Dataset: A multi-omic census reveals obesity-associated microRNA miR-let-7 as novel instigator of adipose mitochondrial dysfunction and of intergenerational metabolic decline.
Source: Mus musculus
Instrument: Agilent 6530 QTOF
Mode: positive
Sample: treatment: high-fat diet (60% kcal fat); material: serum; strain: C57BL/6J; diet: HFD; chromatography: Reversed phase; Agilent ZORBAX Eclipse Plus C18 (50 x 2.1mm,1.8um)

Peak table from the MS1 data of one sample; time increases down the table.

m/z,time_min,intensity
164.090,1.41,8.8e2
894.989,1.41,8.7e2
262.132,1.41,7.4e2
603.067,1.41,7.4e2
413.108,1.41,7.2e2
459.959,1.41,7.0e2
294.101,1.42,4.1e3
615.034,1.42,3.8e3
139.003,1.42,3.6e3
469.103,1.42,3.5e3
212.010,1.42,2.5e3
637.014,1.42,2.0e3
156.075,1.42,1.9e3
334.968,1.42,1.9e3
674.970,1.42,1.8e3
491.087,1.42,1.5e3
466.979,1.42,1.5e3
623.027,1.42,1.4e3
645.015,1.42,1.4e3
652.987,1.42,1.2e3
570.959,1.42,1.1e3
158.153,1.42,2.1e3
136.509,1.42,1.7e3
400.066,1.42,9.6e2
68.997,1.42,7.6e2
416.031,1.42,7.0e2
427.019,1.43,2.0e3
272.008,1.43,1.5e3
120.067,1.43,1.3e3
334.096,1.43,1.0e3
193.118,1.43,4.2e3
206.031,1.43,1.3e3
335.974,1.43,7.9e2
160.130,1.44,1.8e3
206.026,1.44,8.3e2
238.126,1.44,7.2e2
126.054,1.44,2.9e3
290.133,1.44,2.2e3
258.980,1.44,1.7e3
103.039,1.44,1.5e3
397.053,1.44,1.1e3
130.084,1.45,3.3e3
341.175,1.45,3.1e3
198.038,1.45,2.0e3
176.047,1.45,1.2e3
96.045,1.45,1.1e3
263.000,1.45,1.0e3
74.024,1.45,1.0e3
211.062,1.45,9.8e2
131.930,1.46,1.8e3
174.954,1.46,1.1e3
219.139,1.46,1.0e3
198.094,1.46,9.9e2
265.024,1.46,9.2e2
113.964,1.46,8.1e2
150.977,1.46,7.1e2
172.957,1.46,3.3e3
123.064,1.46,1.3e3
511.256,1.46,1.2e3
124.094,1.46,1.1e3
64.102,1.46,1.0e3
110.016,1.46,8.4e2
166.086,1.47,4.1e3
202.032,1.47,1.7e3
167.013,1.47,1.4e3
185.985,1.47,7.0e2
385.129,1.47,3.7e3
88.076,1.47,9.7e2
219.026,1.47,7.8e2
193.065,1.48,2.0e3
134.081,1.48,2.0e3
197.053,1.48,1.1e3
420.196,1.48,7.8e2
291.120,1.48,7.2e2
657.123,1.48,3.8e3
319.065,1.48,1.5e3
689.060,1.48,1.2e3
298.569,1.48,9.9e2
409.082,1.48,9.1e2
130.526,1.48,8.6e2
334.545,1.48,8.4e2
163.061,1.48,8.3e2
177.034,1.48,8.0e2
204.059,1.48,7.0e2
667.079,1.49,3.9e3
651.111,1.49,2.9e3
241.155,1.49,2.9e3
484.117,1.49,2.9e3
139.050,1.49,2.1e3
355.073,1.49,1.1e3
755.085,1.49,8.2e2
538.127,1.49,7.2e2
182.046,1.49,7.2e2
126.064,1.49,3.5e3
326.057,1.49,2.2e3
242.115,1.49,1.8e3
203.118,1.49,1.4e3
275.566,1.49,1.4e3
679.105,1.49,1.4e3
220.129,1.49,9.2e2
